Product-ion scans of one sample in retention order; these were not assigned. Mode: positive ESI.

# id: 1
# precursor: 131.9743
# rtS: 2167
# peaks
[60.045] 4
[62.930] 28
[79.000] 4
[79.879] 3
[86.097] 51
[88.005] 39
[89.002] 15
[90.904] 10
[97.010] 100
[98.008] 36
[100.025] 5
[106.015] 26
[107.013] 6
[115.964] 19
[116.972] 7
[117.960] 8
[118.035] 7
[121.966] 27
//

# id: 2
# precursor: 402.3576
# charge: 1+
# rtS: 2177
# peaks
[57.071] 8
[71.086] 7
[76.053] 4
[77.047] 3
[80.937] 4
[80.959] 3
[83.066] 3
[83.086] 4
[85.102] 4
[166.979] 6
[170.830] 5
[194.975] 7
[212.984] 10
[283.263] 100
[315.105] 6
[329.040] 4
[335.132] 4
[358.145] 9
[402.358] 32
//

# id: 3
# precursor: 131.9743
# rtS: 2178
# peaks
[57.936] 3
[62.930] 34
[69.071] 4
[86.097] 55
[88.005] 47
[89.002] 15
[90.904] 12
[90.948] 3
[92.009] 3
[97.010] 100
[98.008] 44
[100.025] 5
[106.015] 25
[107.013] 9
[108.914] 4
[115.964] 21
[117.960] 5
[118.036] 4
[121.966] 29
[122.020] 3
//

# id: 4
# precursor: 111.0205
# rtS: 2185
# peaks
[55.055] 1
[69.071] 2
[78.995] 7
[79.000] 2
[87.005] 4
[88.005] 44
[96.010] 1
[97.010] 100
[102.957] 1
[103.010] 1
[106.015] 25
[111.021] 10
//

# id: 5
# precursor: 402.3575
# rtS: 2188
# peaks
[55.055] 2
[57.071] 10
[69.071] 3
[71.086] 4
[75.941] 2
[80.065] 2
[81.071] 3
[85.102] 4
[95.086] 4
[128.005] 2
[130.886] 3
[166.979] 5
[180.098] 3
[184.990] 3
[194.974] 11
[212.044] 2
[212.985] 12
[283.263] 100
[315.105] 5
[322.671] 3
[335.132] 3
[345.073] 3
[358.145] 7
[402.356] 28
//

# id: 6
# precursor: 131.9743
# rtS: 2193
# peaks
[62.930] 10
[69.070] 1
[69.994] 1
[75.903] 2
[79.000] 2
[79.997] 1
[86.097] 23
[88.005] 41
[89.003] 13
[90.904] 6
[97.010] 100
[98.008] 31
[100.014] 2
[100.025] 2
[106.015] 18
[107.013] 5
[108.914] 2
[109.019] 3
[115.964] 15
[116.972] 5
[117.960] 8
[118.968] 2
[121.966] 17
[126.924] 2
//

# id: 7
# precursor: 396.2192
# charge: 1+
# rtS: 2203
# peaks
[90.948] 2
[94.896] 1
[96.134] 1
[148.990] 1
[165.036] 2
[177.038] 1
[179.052] 2
[251.074] 1
[257.083] 3
[259.063] 2
[269.084] 2
[331.135] 2
[333.152] 7
[335.167] 32
[337.182] 74
[351.162] 2
[353.178] 13
[355.193] 100
[373.204] 10
//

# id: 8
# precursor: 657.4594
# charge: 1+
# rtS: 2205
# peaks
[131.001] 11
[143.000] 6
[157.017] 8
[167.036] 7
[173.011] 7
[174.990] 24
[185.011] 23
[189.006] 56
[195.068] 7
[199.026] 15
[203.021] 37
[213.042] 9
[215.058] 21
[217.038] 8
[271.084] 30
[289.094] 13
[299.116] 21
[336.170] 9
[337.176] 11
[338.185] 11
[339.184] 32
[355.191] 16
[356.195] 27
[357.146] 15
[357.197] 24
[373.188] 7
[375.202] 7
[657.462] 100
//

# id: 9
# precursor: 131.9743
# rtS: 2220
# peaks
[62.930] 24
[69.071] 3
[79.000] 5
[86.097] 45
[88.005] 41
[89.002] 20
[90.904] 23
[97.010] 100
[98.008] 36
[100.025] 6
[106.015] 23
[107.013] 6
[108.914] 4
[115.964] 19
[116.972] 6
[117.960] 8
[118.036] 3
[118.967] 4
[121.966] 25
[122.020] 7
[126.925] 8
//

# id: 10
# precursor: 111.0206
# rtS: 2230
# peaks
[55.055] 1
[57.936] 2
[69.071] 3
[78.995] 6
[78.999] 1
[87.005] 5
[88.005] 45
[92.010] 2
[96.010] 1
[97.010] 100
[106.015] 22
[111.021] 10
//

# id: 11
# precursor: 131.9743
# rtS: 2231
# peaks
[62.930] 27
[69.071] 3
[79.000] 3
[79.997] 5
[82.014] 3
[86.097] 48
[88.005] 44
[89.002] 17
[90.904] 25
[97.010] 100
[98.008] 51
[106.015] 17
[107.013] 10
[108.914] 5
[115.964] 17
[116.972] 5
[117.960] 8
[118.035] 8
[121.966] 28
[126.925] 4
//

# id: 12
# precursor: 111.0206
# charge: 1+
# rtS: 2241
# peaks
[55.055] 2
[69.071] 3
[70.066] 1
[78.995] 8
[79.000] 2
[87.005] 4
[88.005] 42
[96.010] 2
[97.010] 100
[106.015] 21
[111.021] 13
//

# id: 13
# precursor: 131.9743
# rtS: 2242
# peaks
[62.930] 24
[79.000] 4
[86.097] 51
[88.005] 49
[89.002] 19
[90.904] 21
[97.010] 100
[98.008] 40
[100.025] 5
[106.015] 20
[107.013] 6
[108.915] 3
[109.020] 3
[115.964] 17
[116.972] 4
[117.960] 8
[118.034] 4
[121.966] 29
[126.925] 7
//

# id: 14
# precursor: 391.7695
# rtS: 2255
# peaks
[57.071] 11
[58.074] 1
[71.086] 12
[73.066] 2
[75.883] 2
[81.056] 2
[89.060] 2
[92.010] 2
[149.023] 100
[150.027] 4
[167.034] 6
//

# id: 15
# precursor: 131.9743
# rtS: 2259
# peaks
[62.930] 23
[86.097] 38
[88.005] 39
[89.003] 14
[90.904] 7
[92.011] 3
[97.010] 100
[98.008] 42
[100.025] 6
[106.015] 19
[107.013] 14
[109.020] 4
[115.964] 14
[116.973] 3
[117.960] 4
[121.966] 24
[122.019] 5
//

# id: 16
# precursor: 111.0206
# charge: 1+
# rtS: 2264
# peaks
[55.055] 2
[57.936] 1
[69.071] 3
[78.995] 9
[78.999] 1
[87.005] 2
[88.005] 38
[97.010] 100
[98.013] 1
[106.015] 19
[111.021] 14
//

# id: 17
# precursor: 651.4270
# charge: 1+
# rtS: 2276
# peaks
[88.899] 1
[90.948] 1
[92.012] 1
[170.880] 1
[215.136] 1
[229.051] 2
[247.099] 2
[273.079] 2
[285.077] 3
[333.151] 3
[349.147] 2
[350.153] 2
[351.161] 15
[353.177] 16
[368.316] 1
[369.173] 11
[370.195] 2
[371.188] 100
[372.191] 3
[651.427] 41
//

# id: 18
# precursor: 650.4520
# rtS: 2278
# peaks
[52.056] 3
[75.901] 4
[92.008] 4
[92.013] 6
[119.875] 4
[198.033] 5
[273.079] 10
[296.147] 5
[334.126] 4
[350.154] 14
[352.176] 8
[353.176] 5
[369.189] 5
[370.191] 38
[371.189] 38
[518.413] 5
[632.406] 5
[650.449] 100
//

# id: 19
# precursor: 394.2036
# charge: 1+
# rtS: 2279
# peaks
[71.086] 3
[122.033] 2
[165.036] 2
[215.036] 2
[247.102] 2
[286.345] 2
[324.053] 2
[349.148] 4
[351.162] 13
[353.176] 16
[369.173] 11
[371.188] 100
[377.326] 2
//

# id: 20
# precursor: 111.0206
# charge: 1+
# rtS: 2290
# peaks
[55.055] 7
[57.071] 1
[57.936] 2
[69.071] 31
[78.995] 10
[79.000] 4
[83.086] 2
[87.005] 3
[88.005] 37
[92.010] 1
[94.005] 1
[96.010] 1
[97.010] 100
[103.011] 1
[106.015] 19
[111.021] 17
//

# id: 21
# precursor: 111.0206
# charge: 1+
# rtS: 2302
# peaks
[55.055] 10
[57.936] 2
[69.071] 39
[78.995] 11
[79.000] 3
[87.005] 3
[88.005] 43
[97.010] 100
[106.015] 22
[111.021] 17
//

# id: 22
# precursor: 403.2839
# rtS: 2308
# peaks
[57.071] 8
[61.029] 3
[68.998] 3
[75.900] 4
[81.071] 4
[91.055] 2
[93.070] 4
[105.070] 4
[111.008] 3
[119.085] 3
[129.018] 100
[131.086] 3
[133.102] 4
[139.002] 15
[157.013] 41
[159.117] 3
[170.820] 3
[185.081] 45
[213.075] 7
[217.034] 6
[226.155] 3
[259.153] 7
[273.097] 4
[293.227] 4
[308.299] 3
[311.237] 4
[357.166] 3
[403.285] 10
//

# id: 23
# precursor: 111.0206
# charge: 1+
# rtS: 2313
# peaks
[55.055] 2
[69.071] 7
[78.995] 9
[79.000] 2
[87.005] 1
[88.005] 44
[97.010] 100
[106.015] 21
[111.021] 13
//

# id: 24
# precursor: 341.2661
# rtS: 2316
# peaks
[60.045] 8
[75.938] 6
[83.086] 7
[95.086] 9
[130.172] 6
[221.076] 6
[281.268] 11
[299.276] 14
[341.262] 100
//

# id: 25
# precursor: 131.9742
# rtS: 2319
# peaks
[57.936] 2
[62.930] 17
[79.000] 5
[86.097] 33
[88.005] 50
[89.003] 22
[97.010] 100
[98.008] 48
[100.015] 5
[100.025] 5
[106.015] 24
[107.013] 12
[115.964] 16
[116.973] 3
[117.960] 6
[118.035] 4
[118.967] 4
[121.966] 21
//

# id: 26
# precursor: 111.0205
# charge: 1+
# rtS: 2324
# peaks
[55.055] 3
[57.936] 2
[69.071] 8
[78.995] 7
[78.999] 2
[87.005] 2
[88.005] 37
[92.949] 1
[96.010] 1
[97.010] 100
[106.015] 20
[111.021] 13
//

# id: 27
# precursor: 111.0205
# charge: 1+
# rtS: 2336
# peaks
[55.055] 2
[57.936] 1
[69.071] 5
[78.995] 7
[79.000] 2
[87.005] 3
[88.005] 47
[92.008] 1
[92.013] 2
[96.010] 1
[97.010] 100
[106.015] 23
[111.021] 11
//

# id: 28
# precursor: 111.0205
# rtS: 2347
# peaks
[55.055] 3
[57.936] 1
[69.071] 5
[78.995] 7
[78.999] 2
[87.005] 3
[88.005] 47
[97.010] 100
[103.010] 1
[106.015] 22
[111.021] 11
//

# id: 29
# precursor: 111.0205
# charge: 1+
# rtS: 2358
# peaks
[55.055] 2
[69.071] 5
[69.935] 1
[78.995] 8
[79.000] 2
[87.005] 1
[88.005] 48
[92.009] 1
[92.014] 1
[97.010] 100
[106.015] 21
[111.021] 13
//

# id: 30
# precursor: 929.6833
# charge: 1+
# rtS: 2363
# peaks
[92.011] 11
[135.938] 5
[137.840] 5
[213.902] 5
[469.329] 87
[483.344] 100
[683.264] 8
//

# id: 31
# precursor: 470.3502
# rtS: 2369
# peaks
[57.071] 23
[63.083] 11
[71.086] 13
[75.922] 13
[89.060] 50
[92.014] 15
[93.874] 11
[133.086] 24
[144.045] 15
[162.025] 15
[162.037] 100
[170.823] 20
[190.032] 83
[271.772] 16
[283.001] 14
[303.699] 15
//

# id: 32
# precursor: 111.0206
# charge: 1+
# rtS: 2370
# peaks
[55.055] 2
[57.936] 2
[69.071] 4
[69.994] 1
[78.995] 8
[79.000] 3
[87.005] 2
[88.005] 41
[97.010] 100
[106.015] 19
[111.021] 11
//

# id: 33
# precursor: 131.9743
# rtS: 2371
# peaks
[62.078] 2
[62.930] 14
[75.902] 2
[75.991] 2
[79.000] 4
[79.028] 2
[86.097] 38
[88.005] 44
[89.002] 17
[89.007] 2
[90.904] 3
[97.010] 100
[98.008] 36
[100.014] 4
[100.025] 4
[106.015] 20
[107.013] 10
[109.020] 3
[115.964] 20
[116.972] 6
[117.960] 5
[118.035] 2
[121.966] 13
//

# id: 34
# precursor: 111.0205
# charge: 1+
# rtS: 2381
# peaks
[55.055] 1
[57.936] 1
[69.071] 3
[78.995] 6
[79.000] 3
[87.005] 2
[88.005] 41
[97.010] 100
[106.015] 21
[111.021] 9
//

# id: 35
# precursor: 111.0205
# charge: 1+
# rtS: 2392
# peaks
[55.055] 2
[57.936] 1
[69.071] 6
[78.995] 5
[79.000] 2
[87.005] 2
[88.005] 38
[96.010] 1
[97.010] 100
[106.015] 18
[111.021] 11
//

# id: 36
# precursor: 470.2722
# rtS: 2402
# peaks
[75.904] 4
[79.945] 4
[92.012] 5
[117.058] 15
[118.066] 9
[146.060] 7
[162.037] 71
[190.032] 100
[325.222] 6
[470.277] 10
//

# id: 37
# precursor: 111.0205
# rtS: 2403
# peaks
[57.936] 2
[69.071] 6
[78.995] 4
[79.000] 3
[87.005] 3
[88.005] 43
[92.013] 2
[97.010] 100
[103.010] 1
[106.015] 20
[111.021] 9
//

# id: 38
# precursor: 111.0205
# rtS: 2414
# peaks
[55.055] 2
[57.936] 1
[69.071] 6
[69.995] 1
[78.995] 7
[79.000] 2
[83.050] 1
[87.004] 1
[88.005] 43
[97.010] 100
[98.012] 1
[106.015] 18
[111.021] 11
//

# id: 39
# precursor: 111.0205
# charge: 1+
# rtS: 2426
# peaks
[55.055] 1
[57.936] 1
[69.071] 4
[78.995] 5
[79.000] 2
[87.005] 2
[88.005] 36
[92.013] 1
[97.010] 100
[98.012] 1
[106.015] 18
[111.021] 9
//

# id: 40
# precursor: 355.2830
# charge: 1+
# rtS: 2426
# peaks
[55.055] 5
[57.071] 17
[61.017] 5
[67.055] 6
[75.901] 7
[81.070] 14
[90.867] 6
[95.086] 11
[138.095] 6
[245.227] 8
[263.236] 9
[281.025] 6
[284.059] 7
[355.281] 100
//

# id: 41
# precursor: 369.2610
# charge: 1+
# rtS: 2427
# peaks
[57.071] 5
[75.960] 6
[95.086] 7
[96.891] 5
[170.826] 6
[324.326] 53
[369.261] 100
//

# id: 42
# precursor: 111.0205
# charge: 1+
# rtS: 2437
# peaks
[69.071] 2
[78.995] 6
[79.000] 2
[87.005] 2
[88.005] 41
[97.010] 100
[106.015] 18
[111.021] 8
//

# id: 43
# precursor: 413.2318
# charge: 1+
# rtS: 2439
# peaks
[56.032] 5
[129.171] 7
[173.815] 6
[242.095] 13
[301.108] 20
[329.173] 11
[413.231] 100
//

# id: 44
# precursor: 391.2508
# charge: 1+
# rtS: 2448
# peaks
[57.071] 20
[71.086] 23
[85.066] 1
[88.970] 12
[92.014] 1
[106.980] 1
[130.980] 17
[148.990] 100
[149.023] 51
[167.001] 64
[167.034] 3
[279.127] 4
[391.253] 1
//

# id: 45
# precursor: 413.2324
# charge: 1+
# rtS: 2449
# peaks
[128.054] 5
[188.983] 14
[195.029] 14
[218.922] 4
[233.081] 30
[242.095] 18
[289.143] 15
[301.109] 23
[413.232] 100
//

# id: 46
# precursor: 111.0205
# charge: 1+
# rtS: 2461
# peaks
[55.055] 1
[57.936] 1
[69.071] 3
[78.995] 6
[79.000] 2
[88.005] 46
[97.010] 100
[106.015] 21
[111.021] 9
//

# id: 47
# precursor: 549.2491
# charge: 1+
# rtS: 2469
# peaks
[53.919] 2
[61.028] 6
[71.939] 3
[92.008] 3
[94.025] 2
[100.080] 3
[239.748] 3
[276.923] 3
[420.230] 7
[421.240] 15
[433.202] 11
[448.222] 4
[461.197] 8
[475.208] 3
[493.262] 6
[521.254] 25
[549.249] 100
//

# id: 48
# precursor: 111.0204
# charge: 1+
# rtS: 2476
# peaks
[55.055] 2
[69.071] 3
[78.995] 5
[79.000] 2
[88.005] 38
[97.010] 100
[98.012] 1
[103.010] 1
[106.015] 22
[111.021] 10
//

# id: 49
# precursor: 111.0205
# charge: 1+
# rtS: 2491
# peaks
[55.055] 1
[57.936] 2
[69.071] 3
[69.994] 1
[78.995] 7
[79.000] 2
[87.005] 1
[88.005] 44
[97.010] 100
[106.015] 22
[111.021] 11
//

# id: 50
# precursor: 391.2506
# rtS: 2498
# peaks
[52.942] 2
[57.071] 19
[71.086] 22
[72.921] 2
[75.902] 2
[85.102] 2
[88.970] 3
[89.016] 2
[124.841] 2
[130.980] 3
[146.996] 3
[148.991] 29
[149.023] 100
[167.001] 15
[167.034] 11
[170.882] 3
[193.922] 2
//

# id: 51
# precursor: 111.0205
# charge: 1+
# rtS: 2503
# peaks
[55.055] 2
[69.071] 5
[78.995] 7
[79.000] 3
[88.005] 40
[97.010] 100
[106.015] 20
[111.021] 12
//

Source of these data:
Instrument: Q Exactive
Sample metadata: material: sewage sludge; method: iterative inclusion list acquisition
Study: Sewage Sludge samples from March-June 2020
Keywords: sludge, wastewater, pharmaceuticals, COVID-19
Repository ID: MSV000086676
